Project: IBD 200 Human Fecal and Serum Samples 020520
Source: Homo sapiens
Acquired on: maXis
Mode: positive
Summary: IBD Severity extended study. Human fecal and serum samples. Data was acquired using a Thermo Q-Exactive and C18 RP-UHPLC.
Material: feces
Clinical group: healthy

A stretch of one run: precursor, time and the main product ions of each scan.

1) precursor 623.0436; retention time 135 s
331.952 8
351.961 7
393.972 15
413.976 10
415.970 16
455.988 17
475.993 18
477.989 35
478.985 5
540.006 100
541.012 10
558.017 29

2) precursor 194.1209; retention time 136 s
77.037 9
95.049 6
105.046 6
107.049 100
108.052 16
135.043 23
136.045 7

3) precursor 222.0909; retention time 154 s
77.038 15
79.054 6
83.048 6
93.057 6
94.066 6
95.050 5
105.044 7
106.064 13
119.037 30
120.043 22
134.060 100
135.064 11
148.037 4
204.077 12

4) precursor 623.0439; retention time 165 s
331.953 8
351.960 7
353.956 4
393.969 12
395.964 4
413.977 11
415.974 9
455.987 15
475.994 19
477.988 34
478.992 5
540.006 100
541.008 11
558.016 33

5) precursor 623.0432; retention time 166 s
331.954 8
351.961 6
393.971 18
395.969 5
413.978 13
415.974 16
455.986 17
457.983 6
475.993 17
477.990 40
478.983 5
540.006 100
541.008 13
558.018 31

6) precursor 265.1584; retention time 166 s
70.067 4
103.053 16
104.058 4
110.069 6
120.080 100
121.083 11
122.089 4
144.088 5
166.088 7
173.108 5
201.100 6
204.137 4
212.020 4
219.113 6

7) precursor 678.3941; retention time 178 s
169.094 11
169.135 9
217.117 15
248.147 6
266.149 30
294.183 7
314.169 100
315.175 20
316.169 5
337.221 13
365.218 24
366.224 11
588.001 7
678.389 10

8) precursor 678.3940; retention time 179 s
141.100 10
169.097 11
195.111 6
217.120 10
266.150 22
267.157 4
296.172 5
314.170 100
315.173 22
337.223 11
365.218 21
366.225 7
607.355 6
678.388 15

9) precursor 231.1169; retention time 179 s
115.052 9
117.057 7
118.065 8
130.065 19
143.072 100
144.079 17
146.059 9
154.065 14
156.080 22
157.087 14
158.095 46
159.099 8
168.080 24
169.085 7

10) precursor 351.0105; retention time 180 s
86.096 7
112.073 5
130.087 8
150.053 7
173.125 6
271.095 7
349.184 100

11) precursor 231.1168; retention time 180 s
115.053 10
117.059 8
118.064 12
130.065 28
143.073 100
144.079 13
146.061 6
154.065 9
156.081 22
157.087 12
158.095 56
159.100 5
167.073 13
168.080 29

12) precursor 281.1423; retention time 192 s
77.040 5
86.097 4
91.055 4
92.049 7
93.069 4
103.054 32
104.056 4
108.043 4
111.063 3
120.080 100
121.084 12
124.086 11
166.086 6
167.071 4

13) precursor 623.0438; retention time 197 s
289.944 6
290.928 5
331.954 10
351.961 5
393.970 18
413.976 12
415.972 13
455.988 17
457.986 5
475.996 17
477.989 40
540.006 100
541.009 12
558.017 29

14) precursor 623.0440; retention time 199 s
289.940 4
331.952 7
351.958 7
393.970 19
413.975 13
415.974 10
455.987 17
475.994 18
477.988 36
478.987 4
540.005 100
541.008 8
558.015 33
559.021 5

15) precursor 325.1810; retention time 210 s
70.066 5
83.085 5
93.068 3
96.079 5
110.071 3
124.073 5
126.094 4
136.075 68
137.078 9
164.070 100
165.073 9
182.081 11
187.007 9
254.136 3

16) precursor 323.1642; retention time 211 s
79.053 4
83.085 5
84.081 5
91.052 6
96.081 9
122.057 5
124.074 19
126.091 4
136.076 93
137.076 9
138.090 5
164.070 100
165.074 7
182.077 9

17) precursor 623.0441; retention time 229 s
125.991 5
269.939 5
289.942 5
331.955 8
351.960 6
393.972 16
413.976 13
415.972 12
455.988 24
475.992 21
477.990 39
540.005 100
541.005 10
558.015 25

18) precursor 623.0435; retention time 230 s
289.945 5
331.956 8
333.950 4
351.959 6
393.971 13
413.976 11
415.974 11
455.989 19
457.983 6
475.994 25
477.989 38
540.006 100
541.010 11
558.016 34

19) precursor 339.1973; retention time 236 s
79.057 6
97.069 5
120.078 5
122.060 10
124.074 8
136.074 73
164.071 100
165.074 20
165.099 6
182.079 12
233.116 6
291.113 6
293.126 6
337.119 16

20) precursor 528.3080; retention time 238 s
100.074 5
116.074 6
120.085 3
128.070 12
140.106 5
180.107 8
256.211 4
412.322 100
413.325 37
430.334 15
431.330 5
510.288 57
511.290 21
512.300 10

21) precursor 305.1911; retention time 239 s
106.067 10
107.073 8
108.082 20
120.080 37
121.088 21
124.076 22
134.096 13
138.089 10
148.076 7
162.092 17
166.085 14
180.101 100
181.104 13
245.164 10

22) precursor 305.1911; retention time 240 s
95.085 13
108.081 15
109.085 5
120.081 22
121.089 21
122.090 6
124.077 27
138.090 15
162.091 14
166.085 10
180.101 100
181.104 11
217.168 5
245.165 15

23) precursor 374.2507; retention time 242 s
160.113 10
166.085 10
174.129 21
188.141 17
192.103 8
194.117 15
206.118 48
214.125 11
216.139 13
220.132 29
232.133 100
234.149 61
249.158 50
359.231 11

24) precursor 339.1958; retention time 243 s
83.086 4
122.058 5
125.096 5
126.088 4
136.074 78
137.079 11
138.090 6
164.070 100
165.071 7
182.081 8
237.108 6

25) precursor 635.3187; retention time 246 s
72.080 2
180.100 4
279.103 2
343.165 100
344.170 22
345.164 3
466.235 7
467.243 13
468.183 2
507.278 2
510.226 5
511.222 4
512.236 3
635.310 17

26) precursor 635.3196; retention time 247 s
120.080 3
163.036 3
166.084 6
304.171 3
343.166 100
344.169 25
345.173 4
467.239 10
510.226 6
511.219 9
512.237 4

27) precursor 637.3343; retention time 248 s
329.148 3
343.164 60
344.173 100
345.177 22
346.177 3
466.225 2
468.246 3
469.255 25
470.259 6
510.225 2
511.244 2
512.240 13
513.243 4
635.312 3

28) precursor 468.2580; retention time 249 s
95.058 8
110.070 81
111.078 9
156.077 95
180.098 10
213.168 7
285.160 18
286.158 9
343.165 21
344.171 100
345.139 9
345.178 36
346.175 9
466.294 16

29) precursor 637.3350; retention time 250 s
84.082 1
180.104 3
271.151 1
343.166 42
344.173 100
345.176 22
346.174 2
468.254 4
469.256 18
470.258 9
510.230 1
512.240 16
513.244 4
635.309 2

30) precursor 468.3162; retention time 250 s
110.070 35
120.082 4
124.076 6
135.095 4
156.076 51
157.079 5
180.102 12
271.142 5
280.107 4
285.161 13
343.164 26
344.172 100
345.176 36
468.318 5

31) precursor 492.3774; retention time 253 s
86.095 5
124.071 4
126.091 8
128.070 16
161.128 4
162.091 3
166.121 4
168.099 4
185.164 5
202.084 4
307.133 5
474.358 100
475.360 25
476.373 7

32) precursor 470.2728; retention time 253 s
110.069 5
124.077 6
126.093 6
156.075 7
166.085 21
180.101 11
272.154 8
273.157 5
285.158 23
312.185 5
343.167 6
344.170 49
345.180 100
346.186 24

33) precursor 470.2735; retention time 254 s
83.089 9
110.072 10
126.092 11
152.072 6
156.075 17
166.085 19
283.148 7
285.157 11
320.143 8
343.166 12
344.174 45
345.180 100
346.181 24
468.305 6

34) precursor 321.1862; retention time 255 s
83.085 36
93.057 9
108.080 100
122.096 8
126.090 7
132.080 10
134.058 8
134.096 12
136.076 54
148.075 22
150.090 66
168.100 32
178.086 23
194.082 7

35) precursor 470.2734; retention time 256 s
83.085 5
84.079 3
126.091 9
156.074 7
157.080 3
166.084 8
178.084 5
180.101 13
272.147 4
344.171 15
345.180 100
346.142 3
346.182 33
347.185 3

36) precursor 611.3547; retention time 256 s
168.102 7
180.099 8
301.157 15
343.165 10
344.174 55
345.169 10
466.232 21
467.240 15
468.250 100
469.254 49
591.327 8
593.332 72
594.335 48
609.327 15

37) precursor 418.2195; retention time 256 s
119.084 4
120.080 9
121.087 5
138.090 5
180.097 5
222.020 4
235.125 11
246.101 4
247.124 4
249.137 13
250.143 4
294.137 100
295.139 24
315.081 4

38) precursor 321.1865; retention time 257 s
83.085 22
108.081 94
109.084 10
122.097 8
126.091 15
134.097 10
136.075 100
148.074 20
150.091 64
166.087 7
168.100 31
178.086 20
194.082 8
196.094 12

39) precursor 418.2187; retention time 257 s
72.080 6
120.080 7
126.090 5
138.090 6
240.015 6
249.138 6
294.136 100
295.139 27
296.143 5
333.099 6
337.094 8
416.308 15

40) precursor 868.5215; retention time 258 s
143.086 2
868.509 100

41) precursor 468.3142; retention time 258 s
109.101 6
110.071 62
126.091 11
138.093 7
147.117 7
156.076 52
180.103 20
237.110 7
345.145 6
345.183 23
346.179 10
422.304 23
423.304 9
468.307 100

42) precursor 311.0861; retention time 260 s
65.039 9
92.049 55
93.054 6
108.044 81
125.058 6
127.048 7
141.051 10
154.060 15
156.011 30
156.076 100
157.081 10
173.058 12
218.022 7
230.080 5

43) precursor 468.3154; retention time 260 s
110.071 100
111.077 6
121.100 8
147.079 6
156.076 47
171.097 14
180.102 13
191.107 6
281.138 6
345.183 11
404.296 7
422.298 40
423.304 20
424.320 16

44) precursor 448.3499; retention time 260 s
100.076 4
128.069 7
147.116 6
156.104 4
161.131 18
255.211 21
256.213 4
273.220 50
274.224 7
383.303 9
430.332 100
431.336 32
432.338 5
448.345 11

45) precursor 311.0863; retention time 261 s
65.039 6
80.049 7
92.049 50
93.054 5
108.044 72
141.054 11
154.061 16
155.066 7
156.011 21
156.076 100
157.078 6
173.057 13
218.022 5
245.102 8

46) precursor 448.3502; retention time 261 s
100.074 3
116.066 3
128.069 9
129.074 4
131.084 4
161.131 6
168.099 3
273.219 15
383.297 6
428.316 22
429.314 6
430.331 100
431.332 27
432.338 8

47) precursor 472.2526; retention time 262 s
124.078 4
138.090 3
150.056 3
166.080 2
168.068 6
180.101 100
181.104 14
303.171 15
304.170 4
345.179 4
347.158 12
348.161 3
423.308 2
469.314 3

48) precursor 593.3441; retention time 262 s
271.143 2
285.159 1
325.153 1
343.165 69
344.172 100
345.177 26
346.179 4
466.234 3
467.241 2
468.249 29
469.255 22
470.263 8
471.266 2
591.319 4

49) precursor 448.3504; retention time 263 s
100.075 4
128.070 12
140.105 2
156.100 2
161.133 4
255.210 2
273.219 4
274.225 2
383.291 2
428.316 6
429.320 1
430.331 100
431.334 35
432.340 4

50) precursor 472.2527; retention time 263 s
110.071 4
123.043 3
124.076 15
162.090 3
166.085 3
168.069 3
180.101 100
181.107 16
303.172 12
328.116 5
345.134 3
347.155 10
348.163 5
470.312 6

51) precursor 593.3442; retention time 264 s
271.144 2
285.159 1
325.155 1
343.165 71
344.172 100
345.176 22
346.179 3
466.234 3
467.240 2
468.249 22
469.255 18
470.260 5
591.318 7

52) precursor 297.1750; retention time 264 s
83.084 17
106.065 13
110.060 28
124.075 34
125.081 13
126.091 40
164.070 27
180.100 15
211.122 20
271.139 22
272.148 12
283.141 21
285.159 100
286.162 16

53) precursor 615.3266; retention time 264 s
190.080 20
202.083 35
313.151 22
315.169 18
325.150 49
365.148 67
366.157 77
367.162 16
490.231 88
491.236 100
492.245 60
493.250 26
506.198 17
613.293 30

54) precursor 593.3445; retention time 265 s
126.091 3
166.086 3
343.165 71
344.172 90
345.180 62
346.183 10
466.233 3
467.241 2
468.250 18
469.256 15
470.265 100
471.268 24
472.271 2
591.318 8

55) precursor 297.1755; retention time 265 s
83.085 57
124.074 43
125.082 32
126.091 100
136.076 28
164.071 42
166.085 33
180.101 21
212.129 13
225.141 19
269.126 13
271.143 18
285.160 70
286.165 20

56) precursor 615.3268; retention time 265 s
190.083 19
202.082 52
315.168 28
325.152 11
327.168 41
365.150 32
366.154 24
367.162 36
470.269 18
490.233 36
491.234 32
492.246 100
493.248 22
595.345 17

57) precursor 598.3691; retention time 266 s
126.091 2
166.086 2
180.102 1
303.170 1
344.173 2
345.181 48
346.184 12
347.186 2
470.265 100
471.268 34
472.271 6
595.349 73
596.352 35

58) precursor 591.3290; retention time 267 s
126.091 2
166.086 2
180.101 1
303.170 1
343.165 40
344.172 48
345.180 50
346.184 5
466.234 2
467.240 2
468.249 10
469.256 10
470.265 100
471.268 13

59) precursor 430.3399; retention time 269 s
100.075 16
107.087 4
110.059 7
116.071 4
128.070 100
129.077 10
133.100 5
140.107 12
147.115 5
156.100 5
161.133 23
180.103 4
255.209 8
273.223 15

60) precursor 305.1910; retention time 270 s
95.086 4
107.072 5
120.081 30
121.089 16
130.998 4
162.091 10
163.092 4
166.953 4
180.102 100
181.102 4
214.102 4

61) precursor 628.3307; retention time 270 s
180.100 23
272.172 8
301.152 12
303.174 10
344.170 26
397.210 7
468.250 100
469.250 47
470.254 12
488.333 12
593.333 86
594.336 30
595.341 11
625.034 12

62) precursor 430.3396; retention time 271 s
72.044 9
95.084 7
100.076 24
119.086 9
128.070 100
129.074 7
156.102 11
161.131 30
175.147 7
180.105 8
216.110 7
255.212 11
273.225 30
412.325 12

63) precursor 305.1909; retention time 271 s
105.069 2
107.073 4
120.081 16
121.088 15
124.076 3
134.095 2
162.092 6
180.102 100
181.105 10

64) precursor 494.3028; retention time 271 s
123.040 2
125.094 3
166.087 4
168.099 3
180.099 4
296.861 2
308.161 3
368.153 2
369.125 3
396.327 49
397.331 17
414.336 100
415.340 25
416.338 5

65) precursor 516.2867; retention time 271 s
137.058 12
168.101 9
173.095 10
180.105 36
200.042 9
389.176 10
396.325 100
397.333 30
398.326 14

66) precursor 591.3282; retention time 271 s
121.062 4
180.102 6
277.190 5
343.165 38
344.171 54
345.181 66
346.172 4
465.227 4
468.248 15
469.250 9
470.264 100
471.267 17
532.274 5
589.319 4

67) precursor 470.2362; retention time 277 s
147.111 4
180.102 10
327.140 5
345.146 100
346.144 11
347.151 4

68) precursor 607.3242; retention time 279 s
124.074 4
180.101 100
181.106 12
182.081 4
301.155 16
303.169 47
304.175 7
315.134 4
317.146 8
319.162 4
347.157 5
464.215 4
482.229 5
484.244 6

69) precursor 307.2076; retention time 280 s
83.086 6
105.069 9
107.076 4
108.080 7
119.086 4
122.096 100
123.101 8
126.090 8
164.109 7
165.090 5
180.101 14
182.117 44
183.119 7
247.181 6

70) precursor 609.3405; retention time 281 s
124.074 10
180.101 100
181.103 15
301.153 9
303.170 55
304.172 12
347.158 5
357.180 11
358.185 7
359.193 6
482.269 6
483.266 11
484.249 10
607.346 12

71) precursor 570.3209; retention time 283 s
255.210 33
353.178 32
365.282 17
394.310 30
395.311 11
412.321 100
413.326 28
430.330 15
454.327 14
463.249 19
472.341 26
492.273 13
510.287 50
511.289 9

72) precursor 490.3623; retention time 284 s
135.080 33
147.079 13
149.096 20
161.132 26
168.101 8
180.102 13
255.208 26
273.220 100
274.222 22
395.296 12
412.318 20
413.318 10
443.316 14
444.316 10

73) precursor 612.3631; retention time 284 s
138.092 7
164.071 5
180.102 100
181.104 22
182.076 5
303.168 34
304.174 9
347.151 4
359.196 5
484.279 9
609.330 5
609.371 12
610.317 5
610.380 5

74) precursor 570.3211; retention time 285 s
255.209 33
353.179 30
354.182 9
365.284 13
394.310 32
395.310 11
412.320 100
413.323 31
430.329 14
454.333 15
463.255 14
472.346 26
510.288 68
511.291 19

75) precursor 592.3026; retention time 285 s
255.210 46
256.217 11
343.162 11
344.173 11
394.308 12
412.325 16
416.291 16
434.301 35
470.267 14
485.232 24
514.263 28
532.272 100
533.274 28
574.277 21

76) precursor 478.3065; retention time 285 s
123.040 3
166.086 2
180.109 2
190.083 5
208.095 2
295.141 2
355.169 2
380.331 100
381.334 23
382.343 7
398.337 20
399.348 9
435.152 2
458.359 4

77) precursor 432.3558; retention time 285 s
69.036 5
84.080 4
95.083 5
105.072 5
112.073 19
123.078 4
135.118 6
159.114 5
255.213 8
397.331 5
414.337 100
415.337 26
416.347 8
430.331 9

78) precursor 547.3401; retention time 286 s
126.091 2
298.164 2
299.175 100
300.180 28
301.182 3
302.169 1
350.219 1
394.196 1
422.245 6
423.252 5
424.258 2
545.337 1

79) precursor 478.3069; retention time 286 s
104.108 5
110.071 5
126.091 5
149.131 4
180.105 3
274.911 4
295.157 5
380.331 100
381.333 30
382.340 6
398.343 22
399.346 17
400.353 3
478.300 21

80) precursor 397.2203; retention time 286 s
105.068 7
199.097 10
211.095 5
212.107 11
254.113 8
257.103 18
272.129 100
273.130 19
274.132 5
337.154 5

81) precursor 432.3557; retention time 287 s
84.080 4
98.096 4
112.075 18
124.112 6
127.038 5
161.135 6
170.061 5
242.118 4
255.209 4
273.226 4
309.124 6
368.227 5
414.336 100
415.337 31

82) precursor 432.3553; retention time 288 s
84.081 5
105.070 3
112.075 35
113.078 5
124.112 5
133.101 3
140.106 4
159.115 2
161.131 8
255.211 6
273.222 7
274.223 3
414.337 100
415.339 34

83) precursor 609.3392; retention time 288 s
124.074 5
180.101 100
181.106 11
267.137 3
287.140 3
301.154 2
303.169 28
304.173 6
305.182 4
317.147 3
361.169 2
410.205 4
484.241 10
486.265 2

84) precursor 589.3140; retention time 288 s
180.104 5
297.120 11
299.144 17
343.167 18
344.172 9
406.209 7
421.239 6
450.204 7
464.216 52
465.225 34
466.233 100
467.235 30
468.243 11
532.268 10

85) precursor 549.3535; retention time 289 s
285.161 1
299.175 98
300.182 100
301.186 22
302.191 3
422.244 3
423.249 3
424.258 13
425.264 19
426.272 5
427.276 2
547.331 5

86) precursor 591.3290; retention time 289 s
297.125 7
299.139 29
300.142 8
301.152 7
344.174 6
348.209 10
392.195 5
406.214 7
464.216 42
465.225 26
466.234 100
467.237 48
468.240 14
589.296 5

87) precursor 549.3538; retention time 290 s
126.091 1
227.155 1
285.161 3
299.175 78
300.182 100
301.187 24
302.188 3
422.242 4
423.253 3
424.260 14
425.265 18
426.271 7
547.332 5

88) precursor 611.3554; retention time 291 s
124.074 4
127.093 3
180.101 100
181.104 11
182.081 4
289.156 3
303.169 11
304.172 6
305.186 10
306.149 4
317.148 3
406.214 3
425.224 3
484.270 3

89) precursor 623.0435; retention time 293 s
289.941 6
331.954 9
351.958 8
393.970 16
413.975 12
415.971 10
455.985 15
475.993 21
477.989 42
478.988 5
540.006 100
541.010 15
558.016 31

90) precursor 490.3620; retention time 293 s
121.064 9
161.133 28
165.090 7
255.209 14
256.215 6
273.220 69
274.225 15
383.293 27
384.295 12
412.320 27
413.321 14
430.331 100
431.334 38
472.338 21

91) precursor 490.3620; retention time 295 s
121.064 10
161.095 7
161.132 24
165.091 8
255.211 27
273.221 65
274.224 15
383.294 33
384.298 8
412.321 35
413.322 10
430.331 100
431.335 31
472.341 11
